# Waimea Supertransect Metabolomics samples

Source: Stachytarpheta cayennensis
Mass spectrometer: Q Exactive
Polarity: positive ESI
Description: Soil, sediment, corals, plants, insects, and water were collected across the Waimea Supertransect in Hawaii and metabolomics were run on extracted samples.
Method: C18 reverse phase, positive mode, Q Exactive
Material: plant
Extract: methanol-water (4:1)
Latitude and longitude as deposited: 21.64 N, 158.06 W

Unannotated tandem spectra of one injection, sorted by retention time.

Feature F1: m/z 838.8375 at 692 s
226.951 1.000 | 158.964 0.605 | 90.977 0.449 | 362.926 0.181 | 430.912 0.081 | 226.929 0.056 | 294.939 0.035 | 310.184 0.029 | 650.141 0.028 | 503.816 0.028 | 785.970 0.026 | 178.072 0.023 | 130.949 0.022

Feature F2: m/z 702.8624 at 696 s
226.951 1.000 | 158.964 0.605 | 90.977 0.499 | 362.926 0.133 | 294.939 0.029 | 430.913 0.027

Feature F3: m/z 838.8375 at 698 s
226.951 1.000 | 158.964 0.604 | 90.977 0.441 | 362.925 0.225 | 430.915 0.137 | 310.228 0.037 | 276.268 0.029 | 597.440 0.028 | 310.196 0.027 | 162.135 0.025 | 110.842 0.025 | 661.536 0.024 | 629.146 0.023 | 115.837 0.023

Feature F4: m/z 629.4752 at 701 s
629.475 1.000 | 373.237 0.116 | 215.251 0.100 | 313.272 0.075 | 461.032 0.065 | 327.775 0.062

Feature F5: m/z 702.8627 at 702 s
226.951 1.000 | 158.964 0.633 | 90.977 0.518 | 362.926 0.141 | 294.940 0.036 | 430.914 0.030

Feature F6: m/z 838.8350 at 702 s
226.951 1.000 | 158.964 0.646 | 90.977 0.430 | 362.926 0.199 | 430.914 0.110 | 226.928 0.051 | 276.269 0.037 | 310.215 0.033 | 294.939 0.032 | 701.048 0.025 | 223.099 0.024 | 737.391 0.024 | 457.363 0.022 | 278.060 0.022 | 180.891 0.022

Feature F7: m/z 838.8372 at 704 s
226.951 1.000 | 158.964 0.595 | 90.977 0.475 | 362.925 0.133 | 430.913 0.117 | 294.940 0.035 | 310.207 0.025 | 197.786 0.023 | 507.481 0.023 | 765.963 0.023 | 493.269 0.022 | 204.815 0.021 | 109.111 0.021

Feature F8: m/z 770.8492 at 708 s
226.951 1.000 | 158.964 0.624 | 90.977 0.498 | 362.927 0.123 | 430.915 0.063 | 294.939 0.023

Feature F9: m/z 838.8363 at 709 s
226.951 1.000 | 158.964 0.616 | 90.977 0.450 | 362.926 0.183 | 430.915 0.083 | 294.938 0.042 | 394.238 0.023

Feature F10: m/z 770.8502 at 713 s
226.951 1.000 | 158.964 0.644 | 90.977 0.522 | 362.927 0.160 | 430.913 0.046 | 294.938 0.034

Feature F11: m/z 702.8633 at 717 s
226.951 1.000 | 158.964 0.583 | 90.977 0.464 | 362.927 0.137 | 294.939 0.031

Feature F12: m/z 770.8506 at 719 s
226.951 1.000 | 158.964 0.607 | 90.977 0.464 | 362.926 0.189 | 430.914 0.058 | 294.939 0.039

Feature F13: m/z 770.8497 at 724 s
226.951 1.000 | 158.964 0.629 | 90.977 0.501 | 362.925 0.131 | 430.915 0.048 | 294.940 0.033

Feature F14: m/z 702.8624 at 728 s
226.951 1.000 | 158.964 0.664 | 90.977 0.513 | 362.926 0.141 | 294.939 0.036 | 430.912 0.034

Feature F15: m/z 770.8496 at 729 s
226.951 1.000 | 158.964 0.585 | 90.977 0.483 | 362.927 0.122 | 430.915 0.063 | 294.938 0.041

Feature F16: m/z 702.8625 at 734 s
226.951 1.000 | 158.964 0.690 | 90.977 0.516 | 362.926 0.141 | 430.911 0.025 | 294.937 0.025

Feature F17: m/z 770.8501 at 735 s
226.951 1.000 | 158.964 0.591 | 90.977 0.489 | 362.925 0.130 | 430.915 0.065 | 294.939 0.034

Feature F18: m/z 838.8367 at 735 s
226.951 1.000 | 158.964 0.600 | 90.977 0.409 | 362.925 0.193 | 430.915 0.096 | 294.939 0.041 | 830.549 0.029 | 507.762 0.022 | 76.064 0.022 | 541.052 0.021

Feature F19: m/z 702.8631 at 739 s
226.951 1.000 | 158.964 0.613 | 90.977 0.494 | 362.925 0.130 | 294.938 0.036 | 430.912 0.027

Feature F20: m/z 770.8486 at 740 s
226.951 1.000 | 158.964 0.604 | 90.977 0.498 | 362.926 0.159 | 430.913 0.051 | 294.939 0.040

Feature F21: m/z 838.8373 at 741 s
226.951 1.000 | 158.964 0.599 | 90.977 0.465 | 362.926 0.177 | 430.913 0.069 | 294.940 0.043 | 315.258 0.021 | 316.267 0.021

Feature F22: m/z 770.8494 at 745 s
226.951 1.000 | 158.964 0.574 | 90.977 0.443 | 362.926 0.130 | 430.914 0.049 | 294.939 0.026

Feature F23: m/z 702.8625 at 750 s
226.951 1.000 | 158.964 0.640 | 90.977 0.485 | 362.926 0.139 | 430.911 0.027 | 294.939 0.026

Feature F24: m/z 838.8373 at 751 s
226.951 1.000 | 158.964 0.578 | 90.977 0.456 | 362.926 0.177 | 430.914 0.091 | 294.938 0.029 | 570.495 0.022 | 813.793 0.020

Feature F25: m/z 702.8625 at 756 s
226.951 1.000 | 158.964 0.629 | 90.977 0.497 | 362.926 0.132 | 294.940 0.029 | 430.912 0.022

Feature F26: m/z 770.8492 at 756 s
226.951 1.000 | 158.964 0.583 | 90.977 0.479 | 362.926 0.137 | 430.913 0.043 | 294.939 0.029

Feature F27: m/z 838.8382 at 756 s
226.951 1.000 | 158.964 0.595 | 90.977 0.430 | 362.927 0.181 | 430.912 0.109

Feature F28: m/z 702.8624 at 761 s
226.951 1.000 | 158.964 0.643 | 90.977 0.498 | 362.926 0.146 | 294.939 0.038 | 430.913 0.037

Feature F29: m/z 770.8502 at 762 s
226.951 1.000 | 158.964 0.596 | 90.977 0.496 | 362.926 0.155 | 430.912 0.052 | 294.939 0.032

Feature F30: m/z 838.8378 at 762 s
226.951 1.000 | 158.964 0.577 | 90.977 0.440 | 362.926 0.166 | 430.913 0.088 | 294.939 0.043

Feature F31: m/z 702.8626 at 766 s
226.951 1.000 | 158.964 0.684 | 90.977 0.504 | 362.926 0.144 | 294.939 0.034 | 430.913 0.024

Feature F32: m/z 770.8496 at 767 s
226.951 1.000 | 158.964 0.528 | 90.977 0.417 | 362.926 0.148 | 430.914 0.057 | 294.938 0.036

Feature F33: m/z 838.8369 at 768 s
226.951 1.000 | 158.964 0.584 | 90.977 0.469 | 362.926 0.172 | 430.913 0.121 | 294.941 0.029

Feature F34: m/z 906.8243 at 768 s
226.951 1.000 | 158.964 0.663 | 90.977 0.461 | 362.924 0.169 | 430.913 0.105 | 294.940 0.038 | 601.180 0.032 | 876.025 0.026 | 245.195 0.026 | 158.072 0.025

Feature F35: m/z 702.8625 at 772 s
226.951 1.000 | 158.964 0.635 | 90.977 0.520 | 362.926 0.115 | 294.938 0.038 | 430.913 0.022

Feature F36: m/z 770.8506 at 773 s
226.951 1.000 | 158.964 0.595 | 90.977 0.449 | 362.926 0.145 | 430.912 0.048 | 294.939 0.031

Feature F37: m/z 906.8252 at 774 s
226.951 1.000 | 158.964 0.513 | 90.977 0.474 | 362.925 0.161 | 430.917 0.107 | 294.942 0.029 | 737.239 0.026 | 143.863 0.024 | 162.958 0.023 | 247.841 0.023

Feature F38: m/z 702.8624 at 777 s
226.951 1.000 | 158.964 0.644 | 90.977 0.479 | 362.926 0.110 | 294.939 0.032 | 430.914 0.029

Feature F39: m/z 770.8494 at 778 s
226.951 1.000 | 158.964 0.632 | 90.977 0.524 | 362.926 0.165 | 430.913 0.045 | 294.939 0.029

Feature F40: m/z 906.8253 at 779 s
226.951 1.000 | 158.964 0.596 | 90.977 0.483 | 362.925 0.163 | 430.914 0.160 | 755.623 0.033 | 487.738 0.032 | 824.010 0.031 | 294.938 0.030 | 741.182 0.028 | 456.196 0.026 | 285.044 0.024
